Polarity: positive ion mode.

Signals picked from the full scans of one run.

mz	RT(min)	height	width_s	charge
102.016	10.84	1.1e1	4	-
186.956	10.85	2.9e1	2	-
115.967	10.85	2.4e1	12	-
184.986	10.85	2.4e1	7	-
140.998	10.85	2.3e1	8	-
303.882	10.85	7.1e0	2	-
100.013	10.85	7.1e0	3	-
130.010	10.87	1.5e1	4	-
113.019	10.87	1.0e1	3	-
130.968	10.87	3.2e1	14	-
165.988	10.87	1.5e1	3	-
112.515	10.88	1.3e1	7	-
169.979	10.91	1.4e1	4	-
130.006	10.92	9.1e0	5	-
577.282	10.92	7.1e0	5	-
100.014	10.93	7.1e0	5	-
101.507	10.93	7.1e0	6	-
241.887	10.94	1.9e1	2	-
113.014	10.94	1.7e1	17	-
112.962	10.94	1.1e1	3	-
112.519	10.95	1.6e1	4	-
159.967	10.95	1.3e1	13	-
102.018	10.95	8.6e0	5	-
169.985	10.96	7.9e0	3	-
199.986	10.96	6.1e0	5	-
186.960	10.98	3.6e1	3	-
115.962	10.98	1.8e1	5	-
141.960	10.98	5.0e1	21	-
159.961	10.98	9.1e0	7	-
158.007	10.99	2.4e1	6	-
143.958	10.99	1.9e1	8	-
111.982	10.99	1.6e1	8	-
112.959	10.99	1.3e1	3	-
154.994	11.02	1.6e1	6	-
113.020	11.02	1.1e1	6	-
141.001	11.03	1.5e1	4	-
165.991	11.03	1.2e1	5	-
169.975	11.03	1.0e1	4	-
278.225	11.04	2.8e1	6	-
100.010	11.04	1.0e1	4	-
111.520	11.05	2.6e1	13	-
469.230	11.05	9.1e0	7	-
243.884	11.05	8.1e0	6	-
487.251	11.07	2.2e1	8	-
110.518	11.07	7.1e0	6	-
100.509	11.08	3.2e1	44	-
115.967	11.08	1.8e1	6	-
113.016	11.08	1.7e1	5	-
156.993	11.08	7.1e0	3	-
101.072	11.09	1.1e1	6	-
139.989	11.09	4.1e1	40	-
241.885	11.10	1.6e1	7	-
505.252	11.12	2.7e1	6	-
112.516	11.13	1.5e1	3	-
130.005	11.13	1.5e1	5	-
111.984	11.14	1.3e1	4	-
144.980	11.14	8.1e0	5	-
141.958	11.15	3.6e1	3	-
487.240	11.15	1.9e1	7	-
176.972	11.15	6.1e0	6	-
130.010	11.16	1.3e1	3	-
479.291	11.17	4.5e1	10	-
169.980	11.17	1.5e1	6	-
115.967	11.18	2.3e1	7	-
111.519	11.18	2.1e1	3	-
143.957	11.18	1.6e1	4	-
117.966	11.18	1.0e1	3	-
337.279	11.19	2.2e1	6	-
184.985	11.19	1.9e1	6	-
141.000	11.19	1.4e1	4	-
243.877	11.20	1.0e1	7	-
128.952	11.21	2.8e1	8	-
488.245	11.21	9.1e0	4	-
110.019	11.22	4.2e1	21	-
580.285	11.22	1.3e1	6	-
527.224	11.22	1.0e1	6	-
479.300	11.23	3.5e1	6	-
100.011	11.23	1.4e1	8	-
139.024	11.24	8.1e0	5	-
291.195	11.24	7.1e0	4	-
141.964	11.25	4.9e1	4	-
579.284	11.25	4.4e1	6	-
101.075	11.26	8.1e0	6	-
169.981	11.26	1.0e1	2	-
355.291	11.27	6.1e0	6	-
128.952	11.28	3.0e1	4	-
184.985	11.28	2.8e1	4	-
113.014	11.28	2.2e1	9	-
243.884	11.28	9.1e0	5	-
176.968	11.29	6.1e0	3	-
497.303	11.30	2.1e1	7	-
353.276	11.31	5.4e1	3	-
337.273	11.31	2.6e1	8	-
537.296	11.31	2.0e1	4	-
110.016	11.32	2.9e1	6	-
141.963	11.33	5.0e1	21	-
286.900	11.33	6.1e0	4	-
101.072	11.34	1.3e1	6	-
579.279	11.35	3.2e1	8	-
130.968	11.36	3.0e1	14	-
117.964	11.36	1.2e1	3	-
145.961	11.36	1.1e1	4	-
101.506	11.36	6.4e0	12	-
158.006	11.37	2.4e1	6	-
165.984	11.37	8.0e0	6	-
102.020	11.37	7.8e0	6	-
480.279	11.37	7.1e0	5	-
139.992	11.39	3.3e1	2	-
354.270	11.39	1.5e1	9	-
471.144	11.40	9.1e0	4	-
334.240	11.41	7.5e0	4	-
633.195	11.42	1.1e1	7	-
487.242	11.42	4.2e1	5	-
128.953	11.43	2.6e1	7	-
182.976	11.43	2.2e1	5	-
143.956	11.43	2.1e1	6	-
113.016	11.43	1.7e1	3	-
101.067	11.43	1.5e1	5	-
507.274	11.44	1.6e1	6	-
637.185	11.44	6.1e0	4	-
532.332	11.45	1.0e1	8	-
579.289	11.47	2.4e1	2	-
113.966	11.48	4.7e1	62	-
480.302	11.48	1.1e1	4	-
158.000	11.48	2.5e1	17	-
487.252	11.49	2.9e1	3	-
140.994	11.49	1.7e1	7	-
279.241	11.49	6.1e0	4	-
184.987	11.50	2.7e1	4	-
100.009	11.50	1.5e1	7	-
527.240	11.50	9.1e0	7	-
452.226	11.51	1.1e1	3	-
126.973	11.51	6.3e0	4	-
261.223	11.52	2.1e1	6	-
522.329	11.53	3.4e1	4	-
128.950	11.53	2.3e1	4	-
241.882	11.53	1.9e1	4	-
112.514	11.53	1.3e1	3	-
117.959	11.54	1.4e1	5	-
489.251	11.54	1.0e1	7	-
156.967	11.54	8.1e0	4	-
532.342	11.55	1.9e1	4	-
497.310	11.55	1.1e1	4	-
479.299	11.57	4.7e1	6	-
354.275	11.57	2.2e1	5	-
141.961	11.58	5.3e1	7	-
169.982	11.58	8.1e0	4	-
145.952	11.59	1.8e1	3	-
142.984	11.59	1.0e1	3	-
128.954	11.60	2.8e1	8	-
497.314	11.61	9.1e0	6	-
101.965	11.61	7.1e0	4	-
111.981	11.64	1.2e1	4	-
141.958	11.66	4.4e1	4	-
337.269	11.66	2.9e1	3	-
140.994	11.66	2.3e1	7	-
100.011	11.66	1.0e1	7	-
125.969	11.67	9.0e0	4	-
130.010	11.70	1.2e1	9	-
102.011	11.70	8.1e0	5	-
279.233	11.71	4.4e1	5	1
337.279	11.71	2.6e1	11	-
532.342	11.71	1.9e1	4	-
241.880	11.71	1.4e1	6	-
313.918	11.71	1.1e1	6	-
137.963	11.71	1.1e1	9	-
117.958	11.72	9.1e0	5	-
169.979	11.72	8.1e0	4	-
128.953	11.73	2.2e1	7	-
199.989	11.73	6.1e0	5	-
159.969	11.74	1.2e1	4	-
522.282	11.75	1.8e1	6	-
597.309	11.76	1.1e1	5	1
111.982	11.76	1.1e1	4	-
1103.037	11.76	6.1e0	4	-
125.966	11.77	1.0e1	3	-
1103.305	11.77	1.0e1	3	-
1114.767	11.77	6.5e0	3	-
171.995	11.77	6.1e0	3	-
141.958	11.80	3.6e1	9	-
145.956	11.80	1.3e1	5	-
1114.832	11.80	8.5e0	3	-
243.884	11.81	1.1e1	4	-
522.275	11.82	1.5e1	5	-
279.238	11.83	3.8e1	6	-
167.992	11.83	7.1e0	4	-
128.948	11.84	2.0e1	6	-
139.990	11.86	4.9e1	22	-
258.871	11.86	8.2e0	5	-
115.966	11.86	2.6e1	16	-
158.004	11.87	2.4e1	25	-
337.266	11.87	1.2e1	4	-
145.961	11.87	1.1e1	4	-
416.302	11.88	7.1e0	2	-
114.968	11.88	6.2e0	6	-
184.985	11.89	3.1e1	16	-
335.262	11.89	2.6e1	4	-
114.017	11.89	8.1e0	4	-
572.430	11.90	1.7e1	3	-
100.010	11.90	1.5e1	2	-
